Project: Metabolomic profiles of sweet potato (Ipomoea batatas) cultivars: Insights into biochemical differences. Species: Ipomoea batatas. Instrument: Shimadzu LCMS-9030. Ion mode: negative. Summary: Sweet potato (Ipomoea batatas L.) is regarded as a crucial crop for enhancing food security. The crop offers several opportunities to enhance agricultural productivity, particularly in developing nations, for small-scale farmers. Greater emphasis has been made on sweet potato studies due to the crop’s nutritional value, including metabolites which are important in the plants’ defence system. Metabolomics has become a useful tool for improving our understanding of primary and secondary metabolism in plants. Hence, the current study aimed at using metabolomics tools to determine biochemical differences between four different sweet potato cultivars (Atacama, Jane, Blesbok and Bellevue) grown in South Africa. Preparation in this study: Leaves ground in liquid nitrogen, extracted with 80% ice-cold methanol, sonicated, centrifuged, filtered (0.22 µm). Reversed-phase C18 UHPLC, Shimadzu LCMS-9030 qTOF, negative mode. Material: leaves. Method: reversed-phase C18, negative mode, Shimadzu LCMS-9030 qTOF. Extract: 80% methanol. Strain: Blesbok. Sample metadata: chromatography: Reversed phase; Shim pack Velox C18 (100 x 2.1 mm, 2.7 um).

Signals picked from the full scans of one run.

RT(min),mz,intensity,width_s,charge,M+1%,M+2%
4.03,801.2296,9.0e2,4,-,-,-
4.04,439.1619,3.1e3,5,1,31,-
4.04,475.2560,2.3e3,5,-,-,-
4.04,452.1396,2.1e3,5,-,-,-
4.04,710.1821,1.7e3,14,-,-,-
4.04,553.1950,1.7e3,8,-,-,-
4.04,867.2846,1.4e3,3,-,-,-
4.04,550.1693,1.2e3,6,-,-,-
4.04,515.5017,9.9e2,2,-,-,-
4.04,681.2207,3.4e3,4,-,-,-
4.04,287.1504,2.2e3,3,-,-,-
4.04,515.7523,1.8e3,1,-,-,-
4.04,995.2306,1.6e3,3,1,66,-
4.04,420.1164,1.2e3,5,-,-,-
4.04,677.2758,1.2e3,2,-,-,-
4.04,553.0814,1.2e3,4,-,-,-
4.04,849.2664,1.1e3,5,-,-,-
4.04,347.1718,9.2e2,4,-,-,-
4.04,307.0859,9.1e2,4,-,-,-
4.05,451.2140,1.4e3,6,-,-,-
4.05,598.3908,1.1e3,4,-,-,-
4.05,566.2182,1.0e3,3,-,-,-
4.05,765.2530,1.0e3,3,-,-,-
4.05,825.2342,9.8e2,2,-,-,-
4.05,487.3066,9.4e2,3,-,-,-
4.05,519.2458,3.2e3,5,-,-,-
4.05,333.1384,1.9e3,5,-,-,-
4.05,680.2663,1.1e3,7,-,-,-
4.05,339.0518,1.0e3,3,-,-,-
4.05,677.2894,9.3e2,2,-,-,-
4.05,516.0244,9.2e2,3,-,-,-
4.05,519.1438,2.4e3,5,-,-,-
4.05,239.1291,1.8e3,5,-,-,-
4.05,821.3230,1.4e3,3,-,-,-
4.05,610.2143,1.3e3,7,-,-,-
4.05,554.2323,1.2e3,3,-,-,-
4.05,705.1492,1.0e3,8,-,-,-
4.06,319.0693,2.2e3,4,-,-,-
4.06,520.2393,1.8e3,3,-,-,-
4.06,609.2199,1.7e3,6,-,-,-
4.06,509.2060,1.6e3,4,-,-,-
4.06,513.2181,1.5e3,2,-,-,-
4.06,537.2107,1.5e3,5,-,-,-
4.06,610.2060,1.0e3,3,-,-,-
4.06,583.2056,1.0e3,9,-,-,-
4.06,495.1515,2.7e3,5,1,32,-
4.06,623.2366,2.7e3,4,1,43,-
4.06,561.1260,2.6e3,4,1,38,-
4.06,819.3128,2.5e3,3,1,52,-
4.06,829.2982,1.8e3,3,1,52,32
4.06,385.1521,1.4e3,5,-,-,-
4.06,565.2318,1.3e3,5,-,-,-
4.06,903.4458,1.2e3,4,-,-,-
4.06,445.1872,1.2e3,3,-,-,-
4.06,521.2233,9.9e2,5,-,-,-
4.06,409.2083,9.5e2,5,-,-,-
4.06,803.2255,2.5e3,4,1,51,-
4.06,457.2454,2.2e3,4,1,32,-
4.06,652.2174,2.1e3,3,1,64,-
4.06,450.2139,1.6e3,4,-,-,-
4.06,682.2243,1.6e3,4,-,-,-
4.06,518.2179,1.1e3,7,-,-,-
4.06,592.2482,9.9e2,2,-,-,-
4.06,608.2267,9.2e2,2,-,-,-
4.06,857.1976,9.1e2,6,-,-,-
4.07,707.1996,3.0e3,4,1,46,-
4.07,413.1133,2.7e3,4,-,-,-
4.07,451.1630,2.3e3,5,-,-,-
4.07,441.1779,2.1e3,8,-,-,-
4.07,516.2395,1.6e3,2,-,-,-
4.07,599.1781,1.4e3,4,-,-,-
4.07,647.1430,1.2e3,10,-,-,-
4.07,571.1728,1.1e3,3,-,-,-
4.07,603.2104,1.0e3,1,-,-,-
4.07,637.3075,9.9e2,4,-,-,-
4.07,636.2395,2.0e3,6,-,-,-
4.07,547.1909,1.5e3,3,-,-,-
4.07,515.3451,1.4e3,2,-,-,-
4.07,397.1509,1.3e3,8,-,-,-
4.07,609.1324,1.3e3,4,-,-,-
4.07,595.2051,1.2e3,8,-,-,-
4.07,539.2250,1.1e3,5,-,-,-
4.08,697.2152,1.3e3,9,1,46,-
4.08,695.2005,1.3e3,3,-,-,-
4.08,457.2087,1.1e3,10,-,-,-
4.08,469.2197,9.6e2,5,-,-,-
4.08,229.1446,2.6e3,4,-,-,-
4.08,769.3333,2.4e3,3,1,40,-
4.08,417.2137,2.4e3,5,-,-,-
4.08,779.3182,2.4e3,3,1,50,25
4.08,513.2242,1.5e3,5,-,-,-
4.08,431.1923,1.4e3,7,-,-,-
4.08,787.2390,1.3e3,2,-,-,-
4.08,555.2091,1.0e3,5,-,-,-
4.08,395.1932,9.2e2,4,-,-,-
4.08,589.2457,2.4e3,4,-,-,-
4.08,433.2449,1.5e3,3,-,-,-
4.08,587.2355,1.3e3,7,-,-,-
4.08,913.3716,1.2e3,3,-,-,-
4.09,429.1757,3.4e3,8,1,16,-
4.09,591.2506,3.1e3,5,1,32,-
4.09,437.1460,1.8e3,4,-,-,-
4.09,741.2438,1.5e3,6,-,-,-
4.09,545.2614,1.3e3,5,-,-,-
4.09,737.1745,1.2e3,4,-,-,-
4.09,971.3464,9.2e2,2,-,-,-
4.09,287.0962,3.4e3,5,1,20,-
4.09,516.2483,1.7e3,2,-,-,-
4.09,847.3091,1.7e3,5,1,64,-
4.09,480.2542,1.5e3,6,-,-,-
4.09,945.2513,1.4e3,5,1,73,-
4.09,839.3220,1.1e3,3,-,-,-
4.09,599.2112,1.1e3,6,-,-,-
4.09,459.1306,1.0e3,4,-,-,-
4.09,551.2483,1.0e3,1,-,-,-
4.09,814.2395,1.0e3,1,-,-,-
4.09,867.3141,1.4e3,5,-,-,-
4.09,637.2479,1.3e3,5,-,-,-
4.09,845.2915,1.0e3,2,-,-,-
4.09,457.1161,9.4e2,4,-,-,-
4.10,289.0739,3.3e3,5,-,-,-
4.10,633.2192,2.1e3,12,-,-,-
4.10,557.1728,2.0e3,3,-,-,-
4.10,593.2673,1.5e3,5,-,-,-
4.10,389.1816,1.3e3,3,-,-,-
4.10,755.2198,1.1e3,6,-,-,-
4.10,681.3165,9.2e2,3,-,-,-
4.10,501.1414,2.0e3,6,-,-,-
4.10,534.1655,1.5e3,5,-,-,-
4.10,753.2087,1.4e3,4,-,-,-
4.10,597.2015,1.4e3,2,-,-,-
4.10,625.1589,1.4e3,7,-,-,-
4.10,827.2311,1.3e3,4,-,-,-
4.10,773.2714,1.2e3,2,-,-,-
4.10,581.1913,1.1e3,2,-,-,-
4.11,767.2151,2.1e3,5,-,-,-
4.11,581.2106,1.9e3,4,-,-,-
4.11,967.2726,1.7e3,4,-,-,-
4.11,813.2305,1.2e3,4,-,-,-
4.11,961.2425,1.2e3,4,-,-,-
4.11,249.0617,1.1e3,4,-,-,-
4.11,949.3762,1.0e3,4,-,-,-
4.11,567.1192,2.6e3,7,1,30,-
4.11,825.2978,1.3e3,4,-,-,-
4.11,849.2305,1.2e3,3,-,-,-
4.11,827.2192,1.2e3,2,-,-,-
4.11,923.3436,1.1e3,3,-,-,-
4.11,789.2454,9.4e2,2,-,-,-
4.11,808.2496,2.7e3,4,1,47,-
4.11,870.3315,2.1e3,5,-,-,-
4.11,901.3004,1.5e3,1,-,-,-
4.11,845.3012,1.0e3,2,-,-,-
4.11,763.2779,9.6e2,2,-,-,-
4.11,783.3332,9.2e2,5,-,-,-
4.11,907.2359,9.2e2,3,-,-,-
4.12,357.1001,1.6e3,5,-,-,-
4.12,594.1342,1.3e3,6,-,-,-
4.12,629.1273,1.1e3,6,-,-,-
4.12,647.1831,9.3e2,5,-,-,-
4.12,395.1427,2.6e3,2,-,-,-
4.12,601.1769,2.1e3,5,1,43,-
4.12,835.2512,2.1e3,4,1,57,-
4.12,897.2520,1.8e3,4,1,49,-
4.12,809.3082,1.8e3,4,1,65,-
4.12,685.0893,1.6e3,4,-,-,-
4.12,883.2492,1.5e3,4,1,53,-
4.12,735.2720,1.4e3,5,-,-,-
4.12,520.1922,1.1e3,7,-,-,-
4.12,727.2634,1.0e3,3,-,-,-
4.12,547.2398,9.7e2,1,-,-,-
4.12,879.3720,9.2e2,3,-,-,-
4.12,939.2959,9.1e2,3,-,-,-
4.12,925.3554,1.4e3,5,1,52,-
4.12,601.2134,1.3e3,4,-,-,-
4.12,819.2573,1.3e3,5,1,53,-
4.12,837.2646,1.1e3,3,-,-,-
4.12,914.1471,1.1e3,3,-,-,-
4.12,968.2761,1.0e3,3,-,-,-
4.13,553.1335,1.4e3,6,-,-,-
4.13,475.1558,2.1e3,5,1,43,-
4.13,707.1098,2.1e3,4,1,46,-
4.13,707.2942,1.3e3,13,-,-,-
4.13,941.1476,9.6e2,4,-,-,-
4.14,643.2058,1.9e3,12,-,-,-
4.14,413.1474,1.7e3,7,-,-,-
4.14,871.3209,1.6e3,3,-,-,-
4.14,949.1502,1.4e3,4,-,-,-
4.14,933.1199,1.2e3,5,-,-,-
4.14,395.2632,1.1e3,2,-,-,-
4.14,955.4023,2.2e3,4,1,53,-
4.14,975.2270,1.8e3,4,1,51,-
4.14,462.9961,1.7e3,5,-,-,-
4.14,971.3968,1.3e3,5,-,-,-
4.14,499.1745,1.1e3,6,-,-,-
4.14,555.1503,9.4e2,4,-,-,-
4.15,813.0070,3.0e3,4,1,42,18
4.15,929.1717,2.5e3,4,-,-,-
4.15,893.3292,2.3e3,3,1,55,-
4.15,999.2225,1.2e3,3,-,-,-
4.15,930.3236,1.1e3,5,-,-,-
